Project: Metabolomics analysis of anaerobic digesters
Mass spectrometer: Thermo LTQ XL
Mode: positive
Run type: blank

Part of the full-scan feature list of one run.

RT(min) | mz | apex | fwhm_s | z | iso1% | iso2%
20.68 | 268.098 | 2.1e4 | 17 | - | - | -
20.68 | 365.157 | 6.8e3 | 14 | - | - | -
20.69 | 547.401 | 7.6e3 | 15 | - | - | -
20.69 | 247.210 | 5.4e3 | 5 | - | - | -
20.71 | 325.072 | 1.5e4 | 11 | - | - | -
20.71 | 568.332 | 7.1e3 | 7 | - | - | -
20.72 | 164.080 | 1.7e4 | 34 | - | - | -
20.72 | 435.251 | 1.4e4 | 14 | - | - | -
20.72 | 98.975 | 1.3e4 | 17 | - | - | -
20.72 | 218.996 | 1.1e4 | 5 | - | - | -
20.72 | 507.328 | 7.9e3 | 16 | - | - | -
20.72 | 298.994 | 6.9e3 | 12 | - | - | -
20.74 | 286.106 | 1.3e4 | 25 | - | - | -
20.74 | 328.321 | 1.0e4 | 8 | - | - | -
20.74 | 449.216 | 8.1e3 | 6 | - | - | -
20.75 | 114.892 | 7.0e3 | 10 | - | - | -
20.77 | 164.104 | 3.4e4 | 13 | - | - | -
20.77 | 213.934 | 8.3e3 | 32 | - | - | -
20.77 | 120.966 | 7.9e3 | 8 | - | - | -
20.78 | 164.140 | 1.8e4 | 14 | - | - | -
20.78 | 166.116 | 7.8e3 | 14 | - | - | -
20.78 | 198.950 | 7.8e3 | 4 | - | - | -
20.80 | 146.093 | 2.0e4 | 12 | - | - | -
20.80 | 200.027 | 7.9e3 | 10 | - | - | -
20.80 | 168.123 | 7.7e3 | 4 | - | - | -
20.81 | 164.107 | 8.0e4 | 11 | - | - | -
20.81 | 286.107 | 1.5e4 | 6 | - | - | -
20.81 | 59.067 | 6.0e3 | 19 | - | - | -
20.84 | 165.109 | 2.9e5 | 11 | - | - | -
20.84 | 243.287 | 8.3e3 | 54 | - | - | -
20.84 | 419.276 | 8.1e3 | 38 | - | - | -
20.86 | 183.047 | 1.6e4 | 6 | - | - | -
20.87 | 60.045 | 9.2e3 | 10 | - | - | -
20.87 | 167.110 | 8.1e3 | 10 | - | - | -
20.87 | 399.999 | 5.7e3 | 11 | - | - | -
20.89 | 60.057 | 1.1e4 | 26 | - | - | -
20.89 | 155.154 | 1.1e4 | 21 | - | - | -
20.89 | 109.076 | 8.1e3 | 18 | - | - | -
20.89 | 155.087 | 6.2e3 | 11 | - | - | -
20.89 | 130.059 | 5.8e3 | 8 | - | - | -
